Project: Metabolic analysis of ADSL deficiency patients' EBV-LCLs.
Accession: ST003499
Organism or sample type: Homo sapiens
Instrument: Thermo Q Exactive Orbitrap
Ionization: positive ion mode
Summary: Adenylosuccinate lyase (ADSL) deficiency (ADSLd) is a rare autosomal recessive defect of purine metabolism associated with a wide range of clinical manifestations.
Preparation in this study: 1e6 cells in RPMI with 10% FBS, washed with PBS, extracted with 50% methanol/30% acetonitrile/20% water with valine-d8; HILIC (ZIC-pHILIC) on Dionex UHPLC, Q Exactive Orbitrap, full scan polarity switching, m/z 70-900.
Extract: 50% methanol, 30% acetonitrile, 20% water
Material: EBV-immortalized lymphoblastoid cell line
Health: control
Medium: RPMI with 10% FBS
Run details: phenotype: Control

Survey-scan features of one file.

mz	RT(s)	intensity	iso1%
328.160	100	6.7e5	-
213.113	100	6.0e5	-
353.116	100	5.3e5	-
156.102	100	3.5e5	-
174.112	100	3.2e5	-
145.097	100	3.1e5	-
180.044	100	3.0e5	-
196.097	100	2.9e5	-
212.128	100	2.6e5	-
702.540	100	2.1e5	-
186.076	100	2.1e5	-
839.562	100	1.8e5	-
139.018	102	8.9e5	-
156.081	102	2.4e5	-
186.124	102	1.8e5	-
115.095	102	1.4e5	-
305.252	103	3.4e5	-
725.558	103	2.6e5	-
148.043	103	1.8e5	-
202.180	103	1.8e5	-
328.011	104	4.5e5	-
202.107	104	4.4e5	-
235.080	104	4.3e5	-
128.071	104	3.2e5	-
213.094	104	2.9e5	-
193.095	104	2.7e5	-
204.087	104	2.5e5	-
123.040	104	2.3e5	-
346.032	104	1.9e5	-
189.123	105	8.9e5	-
315.158	105	4.1e5	-
275.104	105	2.7e5	-
97.991	105	2.1e5	-
693.562	105	1.5e5	-
245.150	105	1.4e5	-
494.347	107	2.9e5	-
236.073	107	2.7e5	-
464.286	107	2.3e5	-
702.564	107	1.8e5	-
215.103	107	1.7e5	-
382.201	107	1.6e5	-
864.645	107	1.5e5	-
103.955	107	1.4e5	-
141.066	108	1.8e5	-
523.359	108	1.7e5	-
332.999	108	1.6e5	-
414.271	108	1.2e5	-
798.539	108	1.1e5	-
212.091	109	7.7e5	-
198.087	109	5.2e5	-
212.087	109	4.3e5	-
212.063	109	1.7e5	-
212.081	109	1.6e5	-
87.624	109	1.5e5	-
139.050	110	8.5e5	-
121.040	110	6.1e5	-
105.074	110	3.5e5	-
196.080	110	2.8e5	-
233.915	110	2.7e5	-
152.047	110	2.2e5	-
235.913	110	2.0e5	-
97.065	110	1.5e5	-
161.092	110	1.2e5	-
826.629	110	1.2e5	-
216.066	112	6.7e5	-
212.085	112	4.4e5	-
445.165	112	2.7e5	-
344.035	112	2.6e5	-
164.067	112	2.3e5	-
129.066	112	1.4e5	-
200.165	112	1.3e5	-
101.107	112	1.2e5	-
250.051	113	5.9e5	-
157.170	113	4.8e5	-
386.378	113	2.0e5	-
146.165	113	1.8e5	-
146.096	113	1.4e5	-
158.096	113	1.3e5	-
137.096	113	1.1e5	-
179.107	113	1.0e5	-
139.018	114	6.8e5	-
366.148	114	1.5e5	-
384.207	114	1.4e5	-
520.333	114	1.2e5	-
441.297	115	1.7e5	-
420.244	115	1.5e5	-
149.117	115	1.4e5	-
107.070	115	1.3e5	-
280.163	115	1.2e5	-
225.149	115	1.2e5	-
199.133	115	1.1e5	-
241.143	115	9.9e4	-
195.138	117	1.2e5	-
398.262	117	1.2e5	-
214.144	117	8.7e4	-
276.144	118	1.2e5	-
198.185	119	2.5e5	-
211.133	119	1.8e5	-
336.202	119	1.5e5	-
301.293	119	1.2e5	-
